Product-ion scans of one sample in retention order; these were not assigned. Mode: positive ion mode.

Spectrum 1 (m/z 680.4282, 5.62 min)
50-100%: 680.4291
15-50%: 561.2844, 621.2851
4-15%: 91.0512, 95.0870, 115.0571, 147.0772, 155.0734, 195.1103, 195.1294, 197.0604, 200.1731, 201.1337, 201.1724, 269.2118, 279.0499, 301.2175, 359.2184, 441.2281, 451.1743, 481.3084, 501.2446, 501.2896, 524.5815, 540.7343, 562.2683, 595.3531, 600.4700, 605.4125, 613.6009, 620.2908, 622.2789, 623.3318, 624.0190, 660.8586, 677.3863

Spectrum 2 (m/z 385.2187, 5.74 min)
50-100%: 385.2186
4-15%: 360.2227
0-4%: 81.0710, 84.0819, 99.0806, 117.0682, 121.1029, 135.1165, 151.0742, 213.0694, 213.1606, 222.1487, 233.1785, 235.1244, 242.9530, 296.1197, 303.2250, 329.2067, 342.2138, 357.1838, 358.1853, 362.2221, 380.9651, 383.2922

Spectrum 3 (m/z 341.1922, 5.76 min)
50-100%: 341.1921
4-15%: 91.0525
0-4%: 85.0904, 105.0739, 150.9793, 163.1458, 175.1424, 193.0636, 199.0377, 219.2220, 221.1507, 237.0981, 247.2049, 269.1237, 280.2500

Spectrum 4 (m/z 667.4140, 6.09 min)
50-100%: 133.0857, 665.4262, 667.4097
15-50%: 89.0588, 121.0636, 124.0801, 165.0883, 177.1125, 221.1366, 247.2057, 254.1437, 407.2053, 451.2338, 659.7415, 660.0856, 665.7592
4-15%: 87.0427, 117.0928, 134.0853, 163.1098, 188.1037, 190.1221, 199.1277, 243.1526, 265.1623, 289.6864, 291.2343, 292.2343, 309.1874, 331.1772, 349.1807, 355.2268, 363.1727, 495.2520, 661.3946, 661.7242

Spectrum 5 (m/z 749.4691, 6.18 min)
50-100%: 227.2002
15-50%: 89.0587, 133.0852, 228.2034, 746.5268, 746.9725, 747.4749, 747.5263
4-15%: 177.1113, 221.1381, 247.2050, 265.1623, 291.2297, 729.5014

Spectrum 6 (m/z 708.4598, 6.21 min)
50-100%: 708.4598
15-50%: 705.4248
4-15%: 89.0589, 133.0851, 705.9272, 706.4312
0-4%: 155.1000, 177.1120, 184.0729, 221.1380, 227.1990, 228.2028, 243.1532, 265.1642, 507.2760, 706.9324

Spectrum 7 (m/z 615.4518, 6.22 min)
50-100%: 227.2002
4-15%: 89.0590, 133.0852, 228.2039, 597.4231, 615.4510

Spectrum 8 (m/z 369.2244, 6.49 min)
50-100%: 369.2246
4-15%: 89.0581, 133.0841, 183.1043, 201.0270, 201.1688, 207.1613, 249.2205, 250.2319, 265.1357, 325.2498, 349.3190
0-4%: 86.1049, 99.0787, 111.1166, 121.0618, 135.0740, 197.0510, 227.1168, 268.2566, 291.1922, 301.2581, 367.2281

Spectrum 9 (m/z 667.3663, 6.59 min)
50-100%: 667.3662
15-50%: 547.3184, 607.3397
4-15%: 89.0588, 133.0838, 212.1399, 253.2161, 254.1388, 325.2800, 427.2878, 485.3231, 487.3090, 545.3390, 548.3318, 605.3617, 606.3632, 608.3541, 664.3727, 664.4814, 665.3882
0-4%: 90.0624, 135.1144, 166.0986, 217.2020, 249.1414, 285.2544, 314.6823, 341.2974, 344.2436, 359.9071, 380.0206, 488.2939, 609.3569, 663.4691, 664.1331, 665.3179

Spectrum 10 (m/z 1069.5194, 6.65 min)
50-100%: 1069.5275
15-50%: 1067.5417
4-15%: 221.1257, 225.1659, 589.3409, 649.3683, 709.3946, 769.4163, 829.4271, 830.4514, 887.4767, 889.4487, 890.4653, 947.5092, 949.4836, 950.4863, 1007.5324, 1009.5026, 1010.5040, 1065.5277, 1066.5132
0-4%: 133.0831, 171.1179, 175.1454, 197.1340, 199.1469, 223.1410, 252.1516, 265.1937, 387.3048, 507.3430, 707.4133, 770.4114, 827.4495, 1011.5125, 1065.6638

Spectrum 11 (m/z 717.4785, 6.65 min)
50-100%: 717.4731
4-15%: 81.0719, 89.0591, 107.0882, 117.0704, 117.0907, 121.0651, 130.0622, 131.0704, 133.0816, 133.1012, 171.1195, 177.1074, 184.0703, 185.1335, 221.1368, 227.1983, 243.3074, 289.2389, 292.7945, 306.2967, 311.2006, 325.2729, 326.2636, 326.3042, 339.3048, 342.2031, 508.2701, 538.2971, 609.8649, 687.4081, 697.9106, 713.0928, 714.5091
0-4%: 183.1195, 199.1304

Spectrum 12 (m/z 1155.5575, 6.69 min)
50-100%: 1155.5583
15-50%: 1095.5369, 1153.5852
4-15%: 133.0998, 173.1285, 242.2844, 305.2287, 357.2048, 366.2472, 387.2275, 412.9700, 735.4086, 795.4267, 796.4278, 854.0339, 894.4996, 915.4667, 916.4912, 973.5020, 975.5068, 1033.5321, 1035.5179, 1036.5109, 1093.5538, 1094.5613, 1096.5546, 1151.5679, 1152.5619
0-4%: 534.3882, 856.4523, 874.4096, 937.4378, 976.4930, 1032.5115, 1037.5104, 1097.5804

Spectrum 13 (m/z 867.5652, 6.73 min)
50-100%: 867.5663
4-15%: 255.2295, 256.2352, 863.6124, 864.4922, 865.0413
0-4%: 87.0435, 89.0581, 95.0831, 97.1024, 133.0826, 154.1481, 171.1186, 183.1148, 210.1140, 218.1672, 226.0117, 228.2081, 407.2021, 465.2355, 540.2843, 569.3282, 639.3492, 657.2957, 684.4008, 744.4196, 749.4202, 808.4498, 810.3749, 861.5566, 863.4419, 863.5439, 864.5566, 864.6161, 865.4977, 865.6306

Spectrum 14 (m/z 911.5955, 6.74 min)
50-100%: 911.5934
4-15%: 255.2311, 256.2341, 907.6479, 909.4492
0-4%: 87.0408, 89.0599, 119.0724, 121.1021, 175.0954, 177.1129, 197.1271, 199.1418, 211.1432, 239.1740, 252.1319, 253.2173, 257.2368, 311.2028, 325.2481, 435.3262, 669.3589, 674.4065, 683.3846, 729.3893, 805.9663, 823.5382, 849.4905, 853.4650, 906.6311, 907.4603, 908.5392, 908.5958, 908.6456, 909.0477, 909.1329

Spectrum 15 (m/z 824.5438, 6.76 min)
50-100%: 824.5449
4-15%: 256.2345
0-4%: 133.0880, 221.1344, 255.2313, 257.2385, 595.3315, 820.5880, 821.5958, 822.4865

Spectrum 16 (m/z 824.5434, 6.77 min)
50-100%: 824.5435
0-4%: 255.2303, 256.2334, 595.3335, 763.4100, 820.6012

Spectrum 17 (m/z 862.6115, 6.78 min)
50-100%: 255.2317
15-50%: 256.2340, 862.6106
4-15%: 89.0590, 133.0842

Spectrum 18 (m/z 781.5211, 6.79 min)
50-100%: 779.5154
4-15%: 781.5208

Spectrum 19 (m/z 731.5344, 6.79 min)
50-100%: 255.2314
15-50%: 256.2349
4-15%: 89.0593, 133.0851, 713.5037, 731.5376

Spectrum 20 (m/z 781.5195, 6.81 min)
50-100%: 779.5140
4-15%: 781.5192

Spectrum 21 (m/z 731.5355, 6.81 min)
50-100%: 255.2312
15-50%: 731.5353
4-15%: 89.0582, 133.0850, 256.2350, 713.5094

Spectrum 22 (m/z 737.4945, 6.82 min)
50-100%: 735.4879
4-15%: 737.4937

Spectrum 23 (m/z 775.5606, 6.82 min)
50-100%: 255.2310
15-50%: 256.2352, 775.5605
4-15%: 89.0592, 133.0857, 177.1103, 757.5316

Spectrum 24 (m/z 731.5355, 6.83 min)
50-100%: 255.2313
15-50%: 256.2350, 731.5347
4-15%: 89.0583, 133.0855, 713.5054

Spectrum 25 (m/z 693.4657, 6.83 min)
50-100%: 691.4609
4-15%: 693.4688

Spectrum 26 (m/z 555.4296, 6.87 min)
50-100%: 255.2311
15-50%: 256.2350, 537.3995
4-15%: 538.4022, 555.4276

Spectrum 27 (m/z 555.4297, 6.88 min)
50-100%: 255.2314
15-50%: 256.2349, 537.4001
4-15%: 538.4023, 555.4282

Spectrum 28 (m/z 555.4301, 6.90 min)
50-100%: 255.2314
15-50%: 256.2341
4-15%: 89.0582, 133.0850, 537.4016, 538.4037, 553.3337, 555.4268

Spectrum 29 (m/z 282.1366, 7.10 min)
50-100%: 252.1232
15-50%: 222.1143, 229.1216, 241.1226, 282.1370
4-15%: 85.0269, 153.0701, 171.1389, 191.1768, 192.0643, 194.0841, 196.0943, 198.0682, 201.0878, 206.0801, 207.0899, 211.0653, 213.0862, 214.0985, 215.1065, 217.1221, 223.1249, 231.1194, 232.1262, 234.1113, 242.1275, 243.1289, 245.0211, 250.1260, 259.1319, 264.0490, 264.1232, 266.1365, 274.1335

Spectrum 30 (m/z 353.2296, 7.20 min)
50-100%: 353.2279
4-15%: 75.0251, 81.0681, 83.0280, 86.0635, 87.0613, 89.0707, 93.0339, 95.0157, 99.0589, 125.1338, 127.1141, 132.0870, 139.1475, 141.1088, 147.0833, 163.0754, 167.1399, 184.0729, 210.0857, 236.8798, 263.2376, 270.1672, 311.2766, 313.2952, 314.3284, 331.2704, 331.3057, 332.2977, 337.2650, 345.2846, 351.2919

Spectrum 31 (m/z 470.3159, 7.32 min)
50-100%: 283.2608
15-50%: 284.2617, 470.3192
4-15%: 87.0411, 89.0621, 95.0845, 112.0782, 137.1352, 147.1138, 162.9051, 203.8410, 210.0867, 221.1436, 228.1723, 231.2066, 233.1809, 233.2260, 279.2224, 287.2699, 288.0644, 308.2127, 326.2312, 340.2096, 354.2509, 377.2133, 407.2310, 451.2719, 468.0964, 468.2610, 468.2981, 468.4149

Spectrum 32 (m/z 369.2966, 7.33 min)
50-100%: 369.3007
4-15%: 121.0998, 155.1386, 163.1355, 173.9677, 187.1464, 247.9329, 298.7788, 307.2611, 309.2998, 326.9377, 329.8473, 333.2087, 349.3151, 367.3376

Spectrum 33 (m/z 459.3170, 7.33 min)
50-100%: 283.2627
15-50%: 133.0855, 284.2679
4-15%: 80.0468, 82.0671, 83.0854, 102.0677, 107.0831, 111.0682, 123.1187, 125.0932, 137.1285, 146.0982, 152.0485, 155.0993, 161.1306, 177.1096, 202.1041, 205.1931, 206.1293, 225.7625, 239.2339, 283.2186, 285.2551, 287.2748, 307.0615, 307.2627, 310.3167, 319.2596, 393.2610, 401.3578, 429.3282, 445.8266, 456.2934, 456.3494, 457.3489

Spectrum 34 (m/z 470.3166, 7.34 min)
50-100%: 283.2632
15-50%: 95.0868, 119.0801, 121.0981, 171.8578, 427.2401, 468.3034, 470.3185
4-15%: 81.0711, 107.0850, 115.0745, 124.0798, 137.1353, 144.0775, 155.0979, 177.1091, 190.9674, 199.1212, 219.2088, 254.1398, 276.8834, 283.2005, 284.2564, 285.2132, 289.1388, 289.2238, 313.2835, 314.2011, 322.3039, 327.2900, 329.2405, 337.2834, 338.2473, 408.2849, 423.3629, 467.5297

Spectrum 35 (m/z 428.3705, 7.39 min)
50-100%: 283.2637, 322.3047, 323.3071, 428.3668
15-50%: 81.0729, 89.0576, 123.1162, 137.0934, 141.0334, 149.0988, 155.0198, 162.9048, 163.1130, 163.1468, 165.0896, 165.1580, 171.0059, 186.1197, 192.1130, 219.2086, 247.1708, 247.2321, 249.2089, 250.1966, 265.1677, 275.2649, 294.3121, 308.0496, 320.1791, 331.2612, 353.3062, 368.2903, 371.2044, 375.0087, 383.3248, 400.0354

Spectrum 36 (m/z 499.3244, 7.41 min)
50-100%: 499.3202
15-50%: 261.2585
4-15%: 89.0572, 111.1188, 121.0951, 124.0780, 125.1289, 127.1015, 133.0837, 145.0943, 149.1314, 151.1507, 155.0974, 159.1217, 161.0822, 164.1465, 177.1057, 201.1107, 221.1332, 233.1759, 262.2552, 273.2054, 283.2577, 367.2285, 376.3034, 377.2202, 378.2122, 381.2928, 421.4570, 437.3433, 441.3091, 480.4162, 496.3985, 496.5807, 497.2559, 497.3476

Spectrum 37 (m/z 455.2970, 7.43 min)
50-100%: 455.2955
4-15%: 124.0363, 125.1292, 142.9311, 172.1208, 178.0914, 185.1375, 188.0736, 198.9356, 227.0942, 233.2186, 241.1909, 261.2471, 270.2431, 275.2789, 315.3020, 319.2882, 333.2904, 341.2784, 345.1801, 350.3473, 380.1716, 395.7396, 428.3597, 429.6564, 439.3539

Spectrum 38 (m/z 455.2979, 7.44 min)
50-100%: 455.2982
4-15%: 83.0848, 98.9874, 121.1019, 132.0745, 144.0677, 257.2509, 260.1767, 263.1441, 268.1760, 273.2102, 368.2943, 411.3326, 453.3190, 453.3671
0-4%: 99.1153, 122.1045, 199.0880, 246.0800, 247.2078, 282.2808, 397.3371, 412.3409

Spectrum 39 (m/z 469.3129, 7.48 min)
50-100%: 469.3128
4-15%: 466.3083, 467.3031
0-4%: 81.0685, 137.1344, 163.1505, 209.1614, 217.1574, 298.2675, 307.3036, 316.2991, 321.1991, 322.2973, 323.2812, 351.2235, 352.2220, 410.3533, 411.3054, 430.2977, 431.3437, 431.4024, 440.2291, 459.1457, 467.3698

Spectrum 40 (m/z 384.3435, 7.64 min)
50-100%: 338.3398
4-15%: 83.0834, 96.0879, 109.0977, 111.0788, 114.0948, 125.1289, 195.2133, 198.1820, 212.2049, 227.2186, 267.2290, 277.1482, 303.3069, 321.3102, 322.3173, 338.0274, 339.3372

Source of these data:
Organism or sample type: Homo sapiens
Acquired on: maXis
Study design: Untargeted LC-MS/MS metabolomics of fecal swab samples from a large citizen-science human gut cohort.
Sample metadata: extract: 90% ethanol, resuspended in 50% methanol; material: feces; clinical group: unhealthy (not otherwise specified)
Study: AmericanGut3K dataset
